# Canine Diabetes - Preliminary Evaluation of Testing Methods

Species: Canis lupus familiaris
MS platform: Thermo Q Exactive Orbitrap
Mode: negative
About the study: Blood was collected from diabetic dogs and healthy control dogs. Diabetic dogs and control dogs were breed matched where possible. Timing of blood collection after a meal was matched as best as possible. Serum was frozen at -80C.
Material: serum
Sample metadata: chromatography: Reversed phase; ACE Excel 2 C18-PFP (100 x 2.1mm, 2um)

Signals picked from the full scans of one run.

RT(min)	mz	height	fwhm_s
1.73	89.0750	9.6e4	2
1.73	196.9208	8.3e4	36
1.74	88.8994	8.7e4	2
1.76	105.9602	1.1e5	14
1.76	186.9553	1.0e5	25
1.76	243.0638	3.3e5	3
1.76	98.9556	3.3e5	26
1.77	251.0770	1.1e5	3
1.77	131.0349	1.0e5	6
1.77	256.0937	1.0e5	4
1.77	87.0450	7.2e4	3
1.78	88.9655	2.2e5	17
1.78	83.0246	3.3e5	5
1.78	185.9938	1.6e5	5
1.78	147.0298	1.4e5	4
1.78	206.0490	1.3e5	4
1.78	278.9980	4.5e5	3
1.78	247.9842	2.2e5	4
1.78	384.9586	9.7e4	3
1.78	150.0170	9.3e4	4
1.78	224.9797	7.9e4	4
1.79	240.0124	3.5e5	4
1.79	286.9699	1.8e5	3
1.79	279.0594	1.2e5	3
1.79	335.0492	5.4e5	2
1.79	166.0133	4.0e5	3
1.79	257.9931	1.8e5	5
1.79	235.0083	1.8e5	3
1.79	168.0178	1.6e5	3
1.79	285.0111	1.3e5	3
1.79	164.0120	1.1e5	4
1.79	301.9827	9.4e4	4
1.79	296.9786	9.3e4	4
1.79	172.0251	7.5e4	3
1.79	196.0226	5.9e5	4
1.79	318.0452	1.1e5	3
1.79	126.0197	1.0e5	4
1.79	296.0633	8.2e4	3
1.79	303.0216	7.3e4	3
1.79	345.9725	7.3e4	3
1.80	216.9093	2.7e5	17
1.81	165.0053	1.1e5	2
1.81	290.8740	1.1e5	4
1.81	288.8767	1.1e5	5
1.81	92.0066	2.0e5	24
1.81	300.0504	8.5e4	3
1.82	197.8078	2.0e5	9
1.82	195.8108	1.5e5	9
1.82	199.8049	8.4e4	10
1.82	292.0785	2.6e5	3
1.83	164.9474	3.5e5	32
1.83	194.9274	3.5e5	16
1.83	71.0131	1.1e5	4
1.83	314.8972	2.1e5	25
1.83	118.9420	3.1e5	28
1.84	100.9878	1.5e5	3
1.84	214.9502	9.9e4	20
1.86	320.9143	9.2e4	27
1.86	186.9295	9.0e4	21
1.86	180.9124	8.5e4	26
1.86	226.9179	1.7e5	22
1.88	111.0086	1.9e5	4
1.88	197.0397	3.8e5	4
1.88	302.9968	2.5e5	4
1.88	288.9871	1.3e5	4
1.88	310.9686	1.3e5	4
1.89	89.0097	2.3e5	13
1.89	100.9878	1.5e5	7
1.89	88.8994	8.9e4	2
1.90	89.0746	7.8e4	3
1.90	270.9073	1.3e5	26
1.90	196.8848	8.0e4	24
1.91	89.0765	8.1e4	3
1.93	218.9941	7.3e4	3
1.95	139.0513	7.2e4	3
1.95	183.0410	9.7e4	2
1.95	137.0356	1.6e5	3
1.96	116.0352	8.1e4	4
1.97	89.0750	1.1e5	1
1.97	88.8988	9.4e4	1
1.98	171.0079	1.3e5	3
1.98	173.0454	8.3e4	5
1.98	181.0366	5.4e5	3
1.98	203.0185	1.7e5	3
1.98	136.0282	1.1e5	3
1.98	98.0244	2.1e5	4
1.98	100.9878	1.7e5	6
1.98	271.0317	1.1e5	3
1.98	221.0542	1.1e5	3
1.99	147.0299	1.8e5	4
1.99	137.0468	1.4e5	3
1.99	278.9799	1.0e5	30
1.99	186.9924	7.6e4	4
2.00	125.0217	7.6e4	4
2.01	257.8190	1.1e5	11
2.02	73.0289	7.2e4	5
2.03	115.0036	2.2e5	4
2.04	79.9565	8.5e4	4
2.05	197.8078	1.8e5	5
2.05	195.8109	1.5e5	5
2.05	255.8220	1.3e5	11
2.05	199.8050	8.4e4	5
2.06	129.0194	2.1e5	4
2.06	141.0028	4.6e5	14
2.07	250.9842	2.4e5	14
2.07	219.0442	7.1e4	3
2.08	79.9564	9.1e4	4
2.08	298.9167	2.9e5	30
2.10	171.0274	4.8e5	4
2.10	232.9978	2.2e5	3
2.10	215.0173	1.1e5	3
2.10	147.0299	1.6e5	3
2.11	354.0601	4.4e5	3
2.11	206.9943	1.7e5	14
2.11	191.0199	1.4e5	3
2.11	360.1410	1.4e5	2
2.11	331.0780	7.8e4	3
2.12	392.0945	5.2e5	3
2.12	375.0677	3.5e5	3
2.12	330.0941	3.1e5	3
2.12	285.0728	2.6e5	3
2.12	370.0865	2.3e5	3
2.12	374.0837	2.1e5	3
2.12	559.2002	1.9e5	2
2.12	284.0886	1.5e5	2
2.12	414.0765	1.3e5	3
2.12	400.0661	7.2e4	3
2.12	140.0105	4.3e5	13
2.12	318.0941	8.4e4	3
2.12	100.9878	1.9e5	11
2.12	79.9565	7.3e4	2
2.14	205.0352	1.0e5	4
2.15	79.9565	8.4e4	2
2.16	272.0886	2.2e5	2
2.16	216.0987	9.2e4	4
2.17	89.0097	2.3e5	19
2.17	226.0834	7.3e4	2
2.17	188.0563	2.9e5	4
2.17	89.0751	7.7e4	2
2.18	198.0746	8.5e4	4
2.18	260.0450	2.0e5	4
2.18	141.0110	8.9e4	14
2.19	145.0367	3.4e5	3
2.19	130.0873	2.9e5	4
2.19	362.0584	2.1e5	3
2.19	174.0771	1.7e5	4
2.19	278.0990	1.6e5	4
2.19	147.0663	7.9e4	3
2.19	97.0039	7.7e4	5
2.19	276.0172	1.9e5	5
2.19	235.0319	1.1e5	3
2.19	79.9566	9.0e4	3
2.19	285.0512	8.6e4	3
2.20	312.0394	5.4e5	4
2.20	188.1040	3.2e5	4
2.20	181.0133	1.5e5	3
2.20	133.0506	1.2e5	4
2.20	198.0383	8.2e4	3
2.20	132.8679	7.3e4	14
2.22	92.0066	2.1e5	30
2.22	206.0490	9.1e4	4
2.22	129.0558	8.5e4	7
2.22	152.0466	8.6e4	4
2.23	103.0143	9.3e4	14
2.26	174.9776	1.4e5	4
2.26	206.9882	8.6e4	3
2.27	185.0066	3.4e5	4
2.27	100.9878	1.5e5	2
2.27	257.0277	1.3e5	3
2.27	73.0289	4.5e5	4
2.27	99.0085	1.9e5	4
2.27	334.9565	8.2e4	3
2.27	228.9963	4.1e5	4
2.27	139.0014	1.3e5	3
2.27	176.0385	9.3e4	6
2.28	197.8078	1.3e5	3
2.28	195.8110	9.3e4	4
2.29	332.0734	4.8e5	3
2.29	243.0483	1.6e5	4
2.29	378.0787	1.1e5	3
2.30	242.0782	4.9e5	3
2.30	288.0836	4.0e5	4
2.30	278.0546	1.2e5	3
2.30	155.0099	7.2e4	3
2.31	147.0299	6.4e5	4
2.31	215.0173	5.5e5	4
2.31	298.9167	2.5e5	12
2.31	100.9878	1.6e5	2
2.31	346.1253	1.1e5	3
2.31	222.9690	8.4e4	4
2.31	210.9722	7.8e4	13
2.31	229.0691	4.6e5	3
2.31	215.0732	2.5e5	3
2.31	162.9952	8.9e4	4
2.31	300.9852	7.2e4	4
2.31	160.9985	2.9e5	4
2.31	291.0398	1.7e5	3
2.31	202.9642	1.1e5	4
2.31	320.9773	9.0e4	4
2.32	232.9978	4.7e5	4
